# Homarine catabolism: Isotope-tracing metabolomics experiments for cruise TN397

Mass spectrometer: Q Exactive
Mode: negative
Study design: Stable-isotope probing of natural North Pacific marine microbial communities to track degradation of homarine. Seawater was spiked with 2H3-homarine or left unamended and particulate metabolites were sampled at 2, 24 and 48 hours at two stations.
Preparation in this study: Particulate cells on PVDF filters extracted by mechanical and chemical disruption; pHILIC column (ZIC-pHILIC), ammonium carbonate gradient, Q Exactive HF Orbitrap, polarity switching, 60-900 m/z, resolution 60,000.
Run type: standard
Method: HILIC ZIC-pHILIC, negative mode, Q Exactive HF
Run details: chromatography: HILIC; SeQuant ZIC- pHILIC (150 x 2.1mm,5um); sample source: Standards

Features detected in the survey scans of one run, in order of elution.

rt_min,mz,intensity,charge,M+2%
17.57,243.100,6.3e4,-,-
17.57,109.003,6.2e4,-,-
17.57,220.084,5.5e4,-,-
17.57,188.094,5.3e4,-,-
17.57,144.019,4.9e4,-,-
17.57,171.139,4.7e4,-,-
17.57,172.070,4.7e4,-,-
17.57,93.020,4.7e4,-,-
17.57,109.051,4.5e4,-,-
17.59,157.011,7.5e4,-,-
17.59,99.055,4.3e4,-,-
17.61,83.032,5.0e4,-,-
17.62,135.038,4.8e4,-,-
17.64,196.062,6.5e4,-,-
17.64,219.088,5.1e4,-,-
17.64,182.047,4.7e4,-,-
17.64,146.046,4.6e4,-,-
17.64,198.956,4.2e4,-,-
17.64,119.043,3.8e4,-,-
17.65,143.035,7.9e4,-,-
17.65,200.057,7.9e4,-,-
17.65,153.030,7.7e4,-,-
17.65,283.265,7.2e4,-,-
17.65,92.026,5.8e4,-,-
17.65,149.035,5.8e4,-,-
17.65,207.088,5.6e4,-,-
17.65,91.039,5.2e4,-,-
17.65,149.962,4.7e4,-,-
17.65,68.024,4.6e4,-,-
17.65,124.017,4.5e4,-,-
17.65,232.084,4.1e4,-,-
17.65,217.073,3.8e4,-,-
17.65,242.105,3.6e4,-,-
17.67,125.071,6.7e4,-,-
17.67,82.960,6.2e4,-,-
17.67,272.924,4.3e4,-,-
17.67,228.070,4.1e4,-,-
17.70,61.017,2.7e5,-,-
17.70,92.013,5.4e4,-,-
17.70,124.059,4.0e4,-,-
17.70,151.070,3.8e4,-,-
17.70,207.953,3.8e4,-,-
17.71,61.001,4.2e5,-,-
17.71,61.027,1.0e5,-,-
17.71,89.980,3.7e4,-,-
17.73,66.017,6.8e4,-,-
17.73,61.043,6.0e4,-,-
17.73,205.160,5.7e4,-,-
17.73,61.037,5.3e4,-,-
17.73,222.930,5.1e4,-,-
17.73,218.068,3.7e4,-,-
17.74,147.056,6.2e4,-,-
17.76,199.074,4.8e4,-,-
17.76,94.963,4.6e4,-,-
17.76,109.003,4.6e4,-,-
17.76,119.048,4.1e4,-,-
17.78,68.024,6.4e4,-,-
17.78,115.003,4.4e4,-,-
17.78,232.084,3.9e4,-,-
17.78,220.084,3.6e4,-,-
17.79,61.017,2.9e5,-,-
17.79,115.050,6.3e4,-,-
17.79,114.055,4.9e4,-,-
17.81,94.040,8.9e4,-,-
17.81,61.027,8.9e4,-,-
17.81,108.032,5.0e4,-,-
17.81,96.032,4.8e4,-,-
17.81,182.056,4.7e4,-,-
17.81,83.032,3.9e4,-,-
17.81,102.019,3.7e4,-,-
17.81,153.041,3.6e4,-,-
17.82,204.089,7.0e4,-,-
17.82,137.071,5.7e4,-,-
17.82,127.014,4.5e4,-,-
17.82,146.046,4.1e4,-,-
17.84,214.080,8.0e4,-,-
17.84,155.045,5.0e4,-,-
17.84,93.000,4.9e4,-,-
17.84,135.038,4.6e4,-,-
17.84,203.057,4.6e4,-,-
17.86,119.043,4.2e4,-,-
17.86,171.138,4.1e4,-,-
17.86,83.043,3.8e4,-,-
17.86,143.045,3.7e4,-,-
17.86,82.048,3.7e4,-,-
17.89,222.930,5.3e4,-,-
17.89,256.947,4.9e4,-,-
17.90,132.983,5.2e5,-,-
17.90,199.170,4.3e4,-,-
17.92,112.985,5.3e4,-,-
17.93,213.088,5.7e4,-,-
17.97,123.038,6.3e4,-,-
17.97,102.988,5.0e4,-,-
17.97,124.015,4.3e4,-,-
17.98,206.068,4.3e4,-,-
17.98,192.077,3.7e4,-,-
18.00,160.070,7.2e4,-,-
18.00,80.024,7.2e4,-,-
18.00,121.059,5.5e4,-,-
18.00,134.054,5.0e4,-,-
